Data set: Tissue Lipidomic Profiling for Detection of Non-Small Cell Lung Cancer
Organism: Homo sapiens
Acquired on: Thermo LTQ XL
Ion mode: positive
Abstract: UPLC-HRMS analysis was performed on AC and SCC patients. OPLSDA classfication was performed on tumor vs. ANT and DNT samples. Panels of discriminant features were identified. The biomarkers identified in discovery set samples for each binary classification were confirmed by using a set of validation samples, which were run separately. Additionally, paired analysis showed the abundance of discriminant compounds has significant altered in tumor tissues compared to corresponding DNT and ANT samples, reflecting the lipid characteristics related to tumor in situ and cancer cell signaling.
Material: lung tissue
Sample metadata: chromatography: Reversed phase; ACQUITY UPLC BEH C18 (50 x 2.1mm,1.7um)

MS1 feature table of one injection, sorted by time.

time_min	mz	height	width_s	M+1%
13.39	824.606	9.7e6	9	37
13.39	784.656	7.3e6	19	-
13.43	872.627	2.0e7	19	75
13.43	817.696	1.8e7	11	-
13.43	662.564	9.8e6	32	44
13.43	369.347	5.2e6	25	-
13.46	846.611	9.3e7	11	50
13.46	827.690	9.1e7	21	52
13.46	790.677	1.8e7	10	-
13.46	690.594	1.0e7	10	63
13.46	898.641	6.8e6	18	-
13.52	752.550	8.6e6	48	-
13.55	801.675	3.3e8	12	49
13.55	832.230	2.5e7	7	66
13.55	833.700	1.9e7	11	60
13.57	878.689	2.8e7	12	61
13.57	616.596	8.3e6	15	-
13.61	852.674	1.6e7	11	60
13.61	634.605	1.3e7	15	34
13.61	762.591	9.9e6	30	57
13.61	834.627	9.6e6	9	46
13.61	904.704	5.2e6	19	-
13.64	811.659	1.4e7	27	-
13.64	831.684	1.0e7	15	-
13.64	808.611	9.2e6	11	-
13.64	818.580	6.3e6	48	50
13.64	605.544	6.1e6	11	-
13.64	776.643	5.8e6	6	-
13.64	341.301	5.4e6	16	-
13.64	785.645	5.2e6	9	-
13.66	854.689	3.4e7	11	63
13.66	788.608	2.7e7	32	52
13.66	640.580	1.9e7	7	42
13.66	758.596	1.3e7	9	49
13.66	784.612	1.2e7	9	-
13.66	1136.789	6.4e6	7	-
13.73	810.626	9.0e6	11	-
13.73	860.628	8.8e6	13	-
13.75	648.620	1.2e8	18	43
13.75	841.704	9.0e7	9	58
13.75	630.610	6.6e7	16	42
13.75	844.667	7.4e6	13	-
13.82	815.689	1.1e9	14	52
13.82	184.071	3.2e7	16	-
13.84	622.605	3.5e7	8	46
13.84	604.595	1.6e7	11	54
13.90	121.121	3.2e7	45	-
13.90	828.637	6.0e6	16	-
13.92	802.622	1.1e7	7	59
13.92	852.637	5.2e6	11	74
13.96	812.690	1.5e7	11	-
13.99	874.643	6.1e7	17	49
13.99	662.638	6.9e6	15	-
14.01	906.249	1.4e7	7	86
14.01	819.711	1.1e7	13	-
14.01	295.224	6.2e6	12	-
14.05	369.348	1.2e7	18	33
14.05	856.705	1.2e7	16	49
14.08	829.707	9.0e7	13	48
14.08	636.622	3.2e7	11	55
14.08	618.612	1.8e7	10	56
14.08	880.706	1.6e7	11	50
14.23	872.702	1.4e7	11	63
14.23	812.645	1.2e7	12	-
14.29	843.723	6.0e7	11	49
14.29	676.654	9.0e6	11	58
14.29	762.653	6.3e6	14	-
14.32	650.638	2.3e8	11	51
14.32	632.628	1.5e8	9	46
14.32	672.620	1.0e7	14	54
14.32	898.717	5.3e6	16	-
14.36	830.656	1.6e7	9	47
14.36	980.270	7.7e6	8	-
14.36	1028.781	5.2e6	16	-
14.41	121.123	6.3e6	12	-
14.47	652.655	2.3e7	9	56
14.54	664.655	1.4e7	12	62
14.54	646.644	9.3e6	11	-
14.54	858.725	6.1e6	10	-
14.60	892.732	1.8e7	16	73
14.63	1030.797	1.1e7	10	52
14.63	577.515	1.0e7	14	-
14.63	339.287	8.0e6	17	-
14.63	578.518	6.5e6	10	-
14.63	738.655	6.2e6	9	-
14.63	1057.814	5.8e6	13	-
14.63	866.715	5.7e6	16	-
14.65	603.530	6.4e6	12	55
14.72	764.671	1.4e7	9	45
14.72	790.686	1.3e7	12	51
14.74	678.670	1.4e7	9	-
14.78	918.747	1.5e7	17	52
14.81	842.716	2.0e7	16	-
14.83	880.709	1.9e8	9	62
14.83	863.683	7.1e7	9	63
14.83	197.079	2.2e7	9	-
14.83	885.665	6.9e6	7	-
14.85	894.746	1.3e8	10	63
14.85	899.701	5.6e6	7	-
14.90	944.761	1.7e7	9	71
